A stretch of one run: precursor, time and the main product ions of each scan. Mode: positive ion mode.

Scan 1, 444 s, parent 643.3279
s > 20 %: 153.0532 / 208.0935 / 224.1267 / 240.1255 / 254.1381 / 255.1425. m 5–20 %: 141.0540 / 144.0803 / 165.0825 / 179.0711 / 180.1030 / 205.1028 / 222.1164 / 225.1358 / 227.1020 / 234.1066 / 272.1463 / 281.1262.

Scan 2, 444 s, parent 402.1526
s > 20 %: 118.0647 / 130.0663 / 139.0394 / 142.0673 / 143.0716 / 144.0806 / 146.0602 / 147.0630 / 165.0548 / 170.1001 / 176.0698 / 180.0674 / 188.0700 / 189.0742 / 218.0768 / 226.0735 / 235.0870 / 372.1459.

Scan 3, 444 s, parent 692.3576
s > 20 %: 166.0864 / 178.0858 / 266.1360 / 277.1907 / 278.1371 / 279.1415 / 280.1531 / 292.1528 / 296.1497 / 321.1827 / 335.1957. m 5–20 %: 164.0688 / 266.1007 / 291.2074 / 293.1553 / 294.0978 / 307.1437 / 322.1752.

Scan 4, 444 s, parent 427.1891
s > 20 %: 144.0810 / 169.0867 / 188.0682 / 221.1059 / 249.1034 / 279.1107 / 280.1178 / 281.1265 / 325.1191. m 5–20 %: 130.0638 / 143.0866 / 146.0610 / 168.0854 / 170.0944 / 219.0850 / 265.0971 / 324.0898 / 398.1810.

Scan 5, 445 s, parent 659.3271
s > 20 %: 144.0808 / 307.1427. m 5–20 %: 143.0722 / 145.0831 / 170.0970 / 208.1019 / 264.1254 / 266.1374 / 277.1900 / 278.1405 / 308.1483 / 309.1551 / 321.1801 / 352.1476 / 414.1763 / 484.2216 / 485.2257. w ≤ 5 %: 117.0625.

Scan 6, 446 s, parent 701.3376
s > 20 %: 144.0805 / 178.0855 / 281.1268 / 292.1536 / 307.1442 / 310.1647 / 335.1961 / 701.3328. m 5–20 %: 145.0839 / 221.1263 / 263.1496 / 277.1689 / 280.1538 / 282.1342 / 291.2056 / 308.1415 / 324.1851 / 364.1947.

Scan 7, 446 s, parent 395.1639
s > 20 %: 118.0661 / 144.0813 / 146.0597 / 154.0663 / 168.0791 / 188.0709. m 5–20 %: 142.0660 / 143.0711 / 196.0743 / 245.1103 / 247.0829 / 258.1154 / 285.1042 / 303.1158 / 313.0959 / 315.1147 / 347.1285 / 359.1044.

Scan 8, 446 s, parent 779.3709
s > 20 %: 146.0600 / 178.0864 / 188.0712 / 221.1285 / 408.1909. m 5–20 %: 144.0812 / 189.0729 / 196.0964 / 222.1313 / 351.1325 / 353.1508 / 365.1471 / 409.1951. w ≤ 5 %: 147.0643 / 293.1263 / 352.1515 / 364.2009 / 383.1612.

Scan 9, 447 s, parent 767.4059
s > 20 %: 144.0810 / 339.1701. m 5–20 %: 145.0846 / 196.0960 / 340.1711. w ≤ 5 %: 188.0707 / 221.1270.

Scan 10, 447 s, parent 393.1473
s > 20 %: 118.0659 / 130.0674 / 143.0715 / 144.0815 / 146.0606 / 154.0660 / 168.0820 / 188.0695 / 219.0984 / 259.1174 / 285.1017 / 313.0946. m 5–20 %: 155.0692 / 156.0783 / 273.0843 / 279.1092 / 298.1016 / 359.1044.

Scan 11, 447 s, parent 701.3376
s > 20 %: 144.0808 / 292.1534 / 307.1434 / 308.1474 / 335.1957 / 484.2210 / 701.3323. m 5–20 %: 145.0822 / 178.0849 / 251.1505 / 263.1530 / 281.1270 / 291.2081 / 309.1565 / 310.1625 / 332.1734 / 414.1773 / 485.2256.

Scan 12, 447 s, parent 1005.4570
s > 20 %: 349.1522 / 420.2010 / 470.2341 / 604.2962 / 622.3116 / 623.3146 / 648.2971 / 666.2996 / 667.2990. m 5–20 %: 188.0708 / 263.0816 / 288.1629 / 352.1558 / 360.1792 / 388.1792 / 438.2203 / 572.2681 / 635.2840.

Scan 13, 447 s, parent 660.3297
s > 20 %: 144.0814 / 278.1390 / 307.1427 / 321.1786. m 5–20 %: 145.0820 / 156.0795 / 166.0862 / 170.0976 / 178.0848 / 208.1342 / 266.1351 / 277.1879 / 289.1566 / 308.1479 / 322.1807 / 414.1787 / 484.2217 / 485.2251.

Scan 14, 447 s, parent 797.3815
s > 20 %: 144.0810 / 146.0604 / 178.0857 / 188.0706 / 189.0712 / 221.1263 / 353.1456 / 408.1910 / 409.1926. m 5–20 %: 166.0857 / 244.1172 / 307.1492 / 332.1747 / 347.1396 / 364.2068 / 365.1480 / 367.1585 / 383.1524.

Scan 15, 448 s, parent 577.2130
s > 20 %: 168.0813 / 169.0761 / 247.0875 / 247.1204 / 274.0984 / 275.1170 / 351.1338 / 501.1913 / 502.1931 / 527.1702 / 545.1804 / 546.1830. m 5–20 %: 182.0893 / 248.0901 / 262.0973 / 265.0958 / 305.1270 / 320.1026.

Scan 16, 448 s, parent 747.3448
s > 20 %: 144.0805 / 146.0600 / 178.0871 / 188.0709 / 221.1283 / 352.1547 / 353.1519 / 381.1811 / 408.1919. m 5–20 %: 139.0394 / 166.0864 / 189.0740 / 222.1313 / 293.1274 / 364.1999 / 365.1487 / 382.1837 / 409.1962.

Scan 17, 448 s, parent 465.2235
s > 20 %: 130.0673 / 139.0395 / 143.0727 / 144.0803 / 349.1531 / 351.1717. m 5–20 %: 145.0790 / 170.0956 / 176.0685 / 188.0713 / 194.0953 / 208.0957 / 223.1199 / 249.1352 / 250.0824 / 290.1174 / 319.1466 / 352.1639.

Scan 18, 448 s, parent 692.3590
s > 20 %: 178.0882 / 266.1006 / 266.1354 / 278.1388 / 280.1177 / 280.1523 / 292.1545 / 293.1589 / 296.1496 / 321.1818 / 335.1967 / 352.1522. m 5–20 %: 166.0851 / 267.1049 / 277.1883 / 279.1438 / 291.2062 / 294.1698.

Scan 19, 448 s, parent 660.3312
s > 20 %: 144.0811 / 166.0866 / 266.1354 / 278.1383 / 307.1429 / 321.1802 / 484.2228. m 5–20 %: 143.0738 / 145.0858 / 208.0978 / 222.1555 / 243.1203 / 277.1908 / 278.2029 / 279.1440 / 281.1300 / 292.1522 / 352.1517.

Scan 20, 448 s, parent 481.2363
s > 20 %: 144.0798 / 170.0963. m 5–20 %: 130.0675 / 138.0559 / 141.0559 / 142.0647 / 171.0906 / 180.0868 / 197.1032 / 222.1128 / 224.1301 / 290.1272 / 291.1161 / 316.1440 / 319.1465 / 351.1718 / 352.1684 / 372.1443.

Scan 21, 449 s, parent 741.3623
s > 20 %: 326.1382 / 344.1517 / 369.1783. m 5–20 %: 131.0486 / 144.0807 / 178.0861 / 196.0983 / 221.1272 / 254.1148 / 310.1622 / 312.1240 / 314.1376 / 325.1877 / 326.1966 / 327.1428 / 328.1524 / 370.1819 / 421.2141.

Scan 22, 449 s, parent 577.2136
s > 20 %: 169.0776 / 208.0982 / 247.0869 / 247.1181 / 262.0981 / 273.1023 / 274.0970 / 275.1176 / 320.1032 / 351.1333 / 352.1368 / 501.1908 / 502.1941 / 545.1804 / 546.1840. m 5–20 %: 168.0803 / 182.0895 / 527.1688.

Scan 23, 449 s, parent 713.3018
s > 20 %: 433.1756 / 434.1755. m 5–20 %: 349.1543 / 435.1908 / 436.1865 / 713.2942. w ≤ 5 %: 281.1269 / 350.1505.

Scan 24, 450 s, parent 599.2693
s > 20 %: 144.0816 / 179.0664 / 208.0958 / 227.0880 / 240.1220 / 272.1327 / 286.1423 / 307.1463 / 316.1099 / 341.1659 / 342.1647 / 356.1825 / 357.1565 / 385.1528 / 400.1755 / 401.1824 / 597.2847 / 599.2621.

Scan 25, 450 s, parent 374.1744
s > 20 %: 143.0715 / 144.0807 / 209.1045 / 221.1061 / 237.1015. m 5–20 %: 117.0703 / 130.0666 / 145.0825 / 154.0590 / 165.0530 / 170.0968 / 181.9077 / 206.0806 / 222.1102 / 223.1147 / 231.1032 / 235.1218 / 349.1444.

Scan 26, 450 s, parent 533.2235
s > 20 %: 144.0813 / 164.0687. m 5–20 %: 99.8949 / 143.0747 / 145.0851 / 156.0472 / 170.0972 / 199.1081 / 209.1105 / 217.0795 / 221.1102 / 236.0933 / 281.1280 / 307.1462 / 308.1394 / 310.1198 / 390.1531 / 458.2198.

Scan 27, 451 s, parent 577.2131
s > 20 %: 144.0814 / 168.0797 / 169.0764 / 208.0961 / 219.0899 / 240.1208 / 247.0866 / 247.1209 / 248.0927 / 263.0816 / 274.0999 / 275.1172 / 351.1342 / 501.1920 / 502.1982 / 527.1686 / 545.1824 / 546.1815.

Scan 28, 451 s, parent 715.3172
s > 20 %: 281.1282 / 435.1907 / 436.1952. m 5–20 %: 263.1174 / 282.1310 / 349.1552 / 433.1766 / 437.1953 / 715.3113.

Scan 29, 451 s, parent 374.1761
s > 20 %: 117.0689 / 143.0740 / 144.0812 / 145.0851 / 209.1057 / 221.1070 / 222.1115 / 237.1023 / 238.1087. m 5–20 %: 118.0685 / 142.0655 / 158.0947 / 194.0951 / 229.1025 / 289.1314 / 316.1510 / 317.1221 / 349.1573.

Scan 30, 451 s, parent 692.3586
s > 20 %: 178.0883 / 268.1339 / 278.1379 / 280.1534 / 291.2058 / 292.1546 / 296.1477 / 321.1799 / 335.1956. m 5–20 %: 196.0966 / 208.0955 / 211.0947 / 220.1364 / 222.1429 / 259.1793 / 266.1409 / 281.1572 / 294.1696.

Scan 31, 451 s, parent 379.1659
s > 20 %: 144.0815 / 155.0711 / 170.0968 / 259.1214 / 265.0993 / 279.1121 / 281.1285 / 287.1152 / 319.1451 / 345.1313. m 5–20 %: 142.0647 / 169.0880 / 264.0874 / 266.0975 / 280.1099 / 288.1119 / 318.1385 / 347.1407.

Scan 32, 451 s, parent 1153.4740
s > 20 %: 144.0816 / 281.1272 / 282.1286 / 364.1988 / 415.1913 / 703.3185 / 871.3336 / 873.3416 / 874.3430 / 1151.4464 / 1153.4760. m 5–20 %: 281.2147 / 309.1633 / 317.1630 / 377.1870 / 875.3682 / 876.3416 / 888.2775.

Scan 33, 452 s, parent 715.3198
s > 20 %: 281.1295 / 435.1926 / 436.1947. m 5–20 %: 263.1186 / 282.1319 / 349.1544 / 715.3123. w ≤ 5 %: 437.1972.

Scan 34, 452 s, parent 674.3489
s > 20 %: 291.2050 / 292.1546 / 335.1963. m 5–20 %: 164.0719 / 178.0871 / 220.1328 / 222.1481 / 278.1360 / 280.1534 / 292.2096 / 293.1556 / 336.1998. w ≤ 5 %: 144.0805 / 166.0855 / 221.1325 / 294.1609.

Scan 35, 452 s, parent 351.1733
s > 20 %: 143.0739 / 144.0814 / 155.0707 / 170.0960 / 247.1238. m 5–20 %: 127.0588 / 145.0847 / 146.0600 / 154.0664 / 156.0790 / 168.0796 / 169.0822 / 221.1058 / 235.1227 / 249.1370 / 251.1524 / 261.1461 / 264.1584.

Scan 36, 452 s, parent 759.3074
s > 20 %: 281.1282 / 479.1809 / 480.1853 / 759.3047. m 5–20 %: 279.1136 / 282.1305 / 307.1060 / 393.1430 / 481.1865. w ≤ 5 %: 208.0975 / 221.1129 / 293.1287 / 394.1496.

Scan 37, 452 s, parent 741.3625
s > 20 %: 325.1909 / 326.1385 / 327.1400 / 344.1482 / 369.1794 / 370.1810. m 5–20 %: 144.0832 / 178.0867 / 254.1169 / 265.1411 / 308.1434 / 314.1393 / 326.1938 / 345.1496 / 349.1521 / 358.1630 / 419.1924 / 420.1915.

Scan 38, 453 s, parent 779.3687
s > 20 %: 144.0811 / 146.0571 / 188.0717 / 221.1298 / 222.1137 / 281.1278 / 307.1442 / 332.1680 / 351.1328 / 353.1496 / 365.1443 / 379.1644 / 380.1678 / 408.1925 / 417.1757 / 418.1779 / 419.1751 / 777.3201.

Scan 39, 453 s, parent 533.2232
s > 20 %: 144.0815. m 5–20 %: 116.0532 / 122.0375 / 145.0838 / 165.0467 / 168.0796 / 170.0982 / 171.0946 / 176.0739 / 234.1478 / 279.1130 / 281.1307 / 307.1397 / 328.1667 / 422.1905 / 450.7312 / 457.1987 / 458.2008.

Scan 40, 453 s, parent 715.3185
s > 20 %: 281.1293 / 435.1920 / 436.1950. m 5–20 %: 263.1187 / 282.1318 / 349.1552 / 715.3101. w ≤ 5 %: 279.1117 / 437.1976.

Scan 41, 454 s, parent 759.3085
s > 20 %: 281.1280 / 479.1808 / 480.1828. m 5–20 %: 279.1143 / 282.1308 / 307.1058 / 393.1396 / 394.1469 / 481.1840 / 759.3022. w ≤ 5 %: 208.0994 / 283.1366.

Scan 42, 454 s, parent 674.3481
s > 20 %: 291.2067 / 292.1534 / 335.1962. m 5–20 %: 144.0810 / 164.0710 / 178.0866 / 220.1322 / 221.1341 / 222.1479 / 234.1486 / 235.1560 / 236.1645 / 246.1450 / 278.1405 / 292.2074 / 293.1570 / 336.1988 / 381.1754.

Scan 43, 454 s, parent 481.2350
s > 20 %: 141.0558 / 144.0800 / 145.0849 / 170.0972 / 218.0994 / 351.1691. m 5–20 %: 130.9654 / 138.9201 / 143.0739 / 182.0929 / 205.0806 / 208.1036 / 222.0914 / 222.1157 / 249.1090 / 300.1626 / 307.1393 / 372.1373.

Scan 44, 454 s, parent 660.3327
s > 20 %: 166.0858 / 178.0844 / 264.1181 / 266.1397 / 278.1366 / 292.1476 / 321.1834 / 381.1756. m 5–20 %: 156.0820 / 208.0953 / 236.1299 / 248.1676 / 249.1416 / 267.1437 / 277.1913 / 279.1404 / 307.1379 / 352.1506.

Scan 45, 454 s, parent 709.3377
s > 20 %: 254.1165 / 292.1529 / 325.1888 / 326.1379 / 335.1997 / 369.1800 / 433.1764. m 5–20 %: 278.1403 / 280.1547 / 291.2044 / 293.1556 / 310.1662 / 314.1383 / 326.1930 / 327.1399 / 352.1548 / 370.1842 / 381.1788.

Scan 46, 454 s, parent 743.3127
s > 20 %: 188.0701 / 281.1257 / 349.1537 / 350.1534 / 352.1514 / 381.1799 / 699.3164. m 5–20 %: 144.0817 / 146.0598 / 166.0864 / 222.1101 / 326.1319 / 351.1604 / 363.1705 / 369.1797 / 419.1933 / 465.2042 / 743.3068.

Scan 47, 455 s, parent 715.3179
s > 20 %: 281.1281 / 433.1755 / 435.1908 / 436.1937 / 715.3073. m 5–20 %: 144.0790 / 263.1156 / 279.1131 / 282.1318 / 349.1510 / 434.1792 / 437.1988 / 713.2961. w ≤ 5 %: 305.1299 / 350.1545.

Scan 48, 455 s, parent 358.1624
s > 20 %: 117.0726 / 144.0810 / 221.1077. m 5–20 %: 115.0552 / 130.0641 / 143.0726 / 145.0845 / 155.0716 / 169.0784 / 170.0913 / 206.0810 / 209.1062 / 237.1020 / 247.1169 / 249.1302 / 250.1429 / 317.1285 / 349.1576.

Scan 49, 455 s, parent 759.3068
s > 20 %: 144.0787 / 208.0966 / 221.1121 / 281.1262 / 393.1418 / 479.1813 / 480.1850 / 759.3107. m 5–20 %: 197.1063 / 210.1153 / 223.1254 / 249.1049 / 278.1425 / 279.1138 / 325.1954 / 350.1632 / 391.1246 / 465.1906.

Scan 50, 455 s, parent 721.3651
s > 20 %: 144.0816 / 364.1994. m 5–20 %: 143.0738 / 145.0838 / 166.0876 / 178.0859 / 221.1241 / 222.1298 / 240.1294 / 309.1599 / 321.1614 / 323.1710 / 335.1991 / 365.2031 / 367.1605 / 381.1782 / 399.1826 / 719.3501.

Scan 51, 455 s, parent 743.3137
s > 20 %: 144.0818 / 146.0607 / 166.0855 / 188.0706 / 281.1282 / 320.1276 / 326.1351 / 349.1537 / 352.1514 / 353.1516 / 363.1664 / 376.1621 / 381.1814 / 421.2089 / 465.2001 / 466.2017 / 669.3027 / 699.3140.

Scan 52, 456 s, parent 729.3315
s > 20 %: 144.0818 / 188.0714 / 280.1145 / 281.1266 / 300.1544 / 345.1579 / 346.1594 / 369.1828. m 5–20 %: 166.0909 / 199.0828 / 221.1301 / 249.1411 / 279.1168 / 307.1487 / 334.1459 / 352.1456 / 356.1550 / 370.1899.

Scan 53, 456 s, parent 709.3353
s > 20 %: 166.0851 / 178.0879 / 281.1274 / 291.2041 / 292.1544 / 293.1576 / 310.1656 / 314.1373 / 325.1927 / 326.1382 / 327.1416 / 335.1958 / 336.1981 / 352.1535 / 369.1824 / 381.1792 / 433.1768. m 5–20 %: 222.1495.

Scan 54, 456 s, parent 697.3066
s > 20 %: 144.0802 / 223.1265 / 248.1284 / 249.1393 / 250.1453 / 251.1497 / 263.1510 / 277.1697 / 279.1126 / 281.1292 / 345.1658 / 349.1549 / 351.1670 / 373.1170 / 377.1852 / 405.1453 / 421.2125 / 497.2680.

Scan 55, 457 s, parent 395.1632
s > 20 %: 118.0666 / 144.0801 / 146.0604 / 156.0816 / 165.0548 / 167.0654 / 168.0795 / 180.0796 / 186.0915 / 188.0708 / 194.0934 / 196.0764 / 221.1072 / 222.0998 / 253.0974 / 279.1136 / 280.1252 / 325.1190.

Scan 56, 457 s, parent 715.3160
s > 20 %: 144.0802 / 281.1266 / 349.1526 / 433.1737 / 434.1783 / 435.1906 / 713.2866. m 5–20 %: 165.0551 / 223.1242 / 249.1355 / 283.1292 / 304.1159 / 307.1454 / 308.1452 / 317.1166 / 350.1627 / 351.1733 / 436.1956.

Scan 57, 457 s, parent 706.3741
s > 20 %: 144.0812. m 5–20 %: 145.0846 / 166.0867 / 221.1261 / 292.1541 / 307.1442 / 309.1595 / 310.1653 / 314.1437 / 335.1952 / 352.1548 / 363.1668 / 364.1989 / 365.2037 / 381.1764 / 703.3303. w ≤ 5 %: 278.1733 / 382.1855.

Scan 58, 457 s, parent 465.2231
s > 20 %: 138.0565 / 139.0373 / 144.0809 / 145.0869 / 208.0958 / 248.1080 / 250.0904 / 290.1256 / 334.1420 / 351.1694. m 5–20 %: 106.0697 / 117.0728 / 148.0740 / 153.0617 / 158.0975 / 342.1428 / 352.1691 / 372.1510.

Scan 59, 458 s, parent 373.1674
s > 20 %: 144.0813. m 5–20 %: 117.0701 / 143.0736 / 145.0842 / 216.0961 / 261.1012 / 265.0955 / 287.1143 / 288.1105 / 314.1261 / 315.1293 / 328.1472. w ≤ 5 %: 142.0642 / 155.0631 / 250.1088 / 251.1174 / 279.1104 / 299.1129.

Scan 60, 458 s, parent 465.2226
s > 20 %: 138.0529 / 144.0820 / 145.0858 / 156.0813 / 170.0956 / 180.0699 / 208.0933 / 210.1086 / 222.0917 / 222.1125 / 281.1268 / 306.1362 / 340.1466 / 351.1694 / 352.1623. m 5–20 %: 141.0550 / 182.0946 / 209.0994.

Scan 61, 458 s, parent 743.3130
s > 20 %: 281.1276 / 287.1175 / 457.2018 / 463.1848 / 743.3035. m 5–20 %: 144.0802 / 188.0717 / 261.1024 / 263.1172 / 279.1103 / 282.1315 / 288.1220 / 349.1532 / 376.1650 / 393.1425 / 395.1586 / 464.1854 / 559.2347.

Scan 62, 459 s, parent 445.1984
s > 20 %: 130.0674 / 139.0392 / 144.0811 / 156.0816 / 180.0815 / 188.0727 / 204.0786 / 248.0697 / 262.1212 / 292.1279 / 308.1274 / 340.1537 / 396.1401. m 5–20 %: 140.0402 / 154.0586 / 222.0882 / 244.1123 / 265.0955.

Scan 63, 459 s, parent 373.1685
s > 20 %: 144.0813. m 5–20 %: 143.0731 / 145.0856 / 216.0963 / 261.1010 / 265.0972 / 288.1224 / 314.1284. w ≤ 5 %: 115.0538.

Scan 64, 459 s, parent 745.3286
s > 20 %: 261.1030 / 263.1173 / 281.1290 / 287.1176 / 288.1213 / 376.1650 / 457.2011 / 458.2076 / 463.1851 / 559.2327 / 743.3068 / 745.3181. m 5–20 %: 144.0795 / 221.1276 / 282.1281 / 349.1521 / 395.1599 / 464.1905.

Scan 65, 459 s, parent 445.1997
s > 20 %: 130.0670 / 139.0389 / 140.0481 / 144.0801 / 156.0809 / 158.0971 / 168.0830 / 248.0693 / 340.1504 / 396.1446. m 5–20 %: 165.0589 / 182.0993 / 188.0715 / 200.0735 / 264.1002 / 276.0596 / 290.1151 / 300.0990.

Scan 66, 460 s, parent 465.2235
s > 20 %: 139.0375 / 144.0809 / 208.0970 / 209.1007 / 211.0954 / 351.1700 / 352.1704. m 5–20 %: 138.0559 / 141.0536 / 145.0841 / 170.0925 / 198.1154 / 222.0896 / 222.1166 / 240.1238 / 250.0796 / 349.1586 / 419.1963.

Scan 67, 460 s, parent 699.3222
s > 20 %: 144.0814 / 349.1536. m 5–20 %: 171.0921 / 221.1246 / 249.1399 / 251.1555 / 263.1540 / 281.1290 / 307.1438 / 309.1608 / 351.1687 / 352.1537 / 364.2012 / 381.1791 / 421.2143 / 571.2717. w ≤ 5 %: 321.1608 / 363.1672.

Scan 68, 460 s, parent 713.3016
s > 20 %: 144.0822 / 170.0974 / 279.1149 / 281.1252 / 287.1187 / 288.1217 / 305.1283 / 306.1295 / 317.1261 / 337.1550 / 338.1583 / 347.1418 / 349.1536 / 351.1702 / 433.1761 / 435.1923 / 457.1998 / 713.3046.

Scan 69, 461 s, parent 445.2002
s > 20 %: 139.0390 / 144.0808 / 146.0600 / 156.0835 / 168.0807 / 183.0657 / 188.0704 / 194.0966 / 248.0699 / 276.0652 / 308.1270 / 340.1583 / 396.1466. m 5–20 %: 130.0642 / 165.0543 / 196.0774 / 220.1081 / 222.0896.

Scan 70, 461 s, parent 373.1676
s > 20 %: 144.0812. m 5–20 %: 117.0667 / 143.0728 / 145.0842 / 168.0761 / 170.0955 / 216.0971 / 221.1087 / 246.1152 / 260.1094 / 261.1004 / 263.1120 / 265.1012 / 281.1344 / 293.1274 / 314.1279 / 315.1391 / 356.1302.

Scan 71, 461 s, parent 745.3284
s > 20 %: 144.0793 / 188.0706 / 263.1183 / 281.1273 / 287.1189 / 351.1342 / 376.1647 / 457.2002 / 463.1864 / 465.1964 / 743.3026 / 745.3229. m 5–20 %: 146.0591 / 261.1028 / 282.1348 / 349.1545 / 351.1648 / 395.1620.

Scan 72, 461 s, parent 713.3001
s > 20 %: 144.0804 / 249.1323 / 263.0790 / 263.1093 / 279.1128 / 281.1299 / 282.1321 / 287.1177 / 305.1299 / 337.1531 / 338.1586 / 347.1355 / 349.1548 / 351.1724 / 433.1742 / 435.1914 / 436.1940 / 457.2039.

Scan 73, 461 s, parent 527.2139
s > 20 %: 144.0802 / 145.0850 / 170.0993 / 171.0935 / 365.1432. m 5–20 %: 115.0541 / 136.0453 / 208.0932 / 250.1424 / 265.1219 / 281.1278 / 305.1293 / 331.1355 / 345.1565 / 351.1695 / 367.1570 / 378.1883 / 411.1773.

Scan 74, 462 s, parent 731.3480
s > 20 %: 144.0811 / 221.1066 / 281.1295 / 300.1613 / 307.1428 / 364.2012 / 419.1949 / 731.3431. m 5–20 %: 223.1222 / 279.1119 / 309.1543 / 349.1574 / 352.1483 / 420.1982 / 451.1902 / 699.3122 / 700.3094 / 729.2834.

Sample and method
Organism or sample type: Psychotria acuminata
Acquired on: impact
Preparation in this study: Plant extracts analysed at 10x, 20x or 100x dilution by LC-MS/MS on a Bruker impact QTOF.
Sample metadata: material: plant extract; dose: 10x dilution
Project: Psychotria Plant Extracts
